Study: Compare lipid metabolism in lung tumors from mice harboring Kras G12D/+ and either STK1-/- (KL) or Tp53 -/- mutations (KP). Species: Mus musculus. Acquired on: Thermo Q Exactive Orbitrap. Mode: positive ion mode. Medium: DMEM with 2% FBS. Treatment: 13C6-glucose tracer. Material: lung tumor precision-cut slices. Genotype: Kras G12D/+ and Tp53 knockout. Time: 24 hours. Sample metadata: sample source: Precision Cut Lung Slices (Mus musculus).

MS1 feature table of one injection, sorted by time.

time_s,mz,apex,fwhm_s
1055,892.834,1.5e6,23
1055,824.771,7.5e5,16
1055,675.678,7.4e5,17
1056,1001.837,9.9e5,15
1057,1007.884,1.7e6,26
1057,936.750,1.8e6,16
1057,953.791,8.9e5,13
1058,774.713,5.8e6,14
1058,925.727,4.8e6,16
1058,944.710,2.0e6,16
1058,941.700,1.3e6,16
1058,907.795,8.1e5,21
1058,881.749,6.6e5,18
1058,886.823,6.8e6,17
1058,951.819,4.0e6,23
1058,893.837,9.2e5,22
1059,928.736,6.6e6,16
1059,565.556,7.7e5,13
1059,969.774,6.4e6,12
1059,775.716,3.1e6,16
1059,885.765,2.8e6,13
1059,935.747,2.6e6,16
1060,882.755,2.2e6,16
1060,965.803,8.6e5,21
1060,1319.236,7.4e5,10
1060,932.771,6.8e5,14
1060,861.765,6.7e5,12
1060,860.809,6.3e5,15
1060,974.730,8.6e5,12
1060,885.733,7.9e5,18
1061,669.638,6.3e6,13
1061,664.603,9.7e5,12
1061,924.803,5.8e6,7
1061,706.708,2.2e6,9
1061,822.746,1.5e6,11
1062,1203.337,8.1e5,8
1062,903.723,7.3e5,11
1062,849.695,1.7e6,11
1062,688.697,1.5e6,8
1062,976.736,1.2e6,11
1062,973.726,1.1e6,11
1062,828.705,9.5e5,12
1063,673.590,5.9e6,14
1063,852.705,2.5e6,10
1063,900.715,1.1e6,16
1063,891.779,1.0e6,18
1063,825.695,6.9e5,13
1063,1202.336,6.7e5,8
1063,905.758,2.2e6,17
1063,1204.335,8.2e5,8
1063,779.668,8.2e5,15
1067,689.564,8.8e5,12
1074,734.571,4.7e6,3
1074,813.686,3.3e6,3
1074,732.556,2.2e6,4
1074,815.702,1.9e6,3
1074,703.576,1.6e6,3
1074,760.587,1.4e6,4
1074,758.571,1.3e6,4
1074,811.671,1.2e6,4
1074,706.540,1.2e6,2
1074,737.581,9.0e5,4
1074,782.571,8.4e5,3
1074,718.576,7.9e5,4
1074,786.603,6.7e5,4
1080,812.545,5.0e6,17
1080,788.547,1.7e6,17
1080,836.546,1.6e6,16
1080,834.528,9.9e5,18
1081,792.568,1.4e6,16
1081,762.530,9.8e5,16
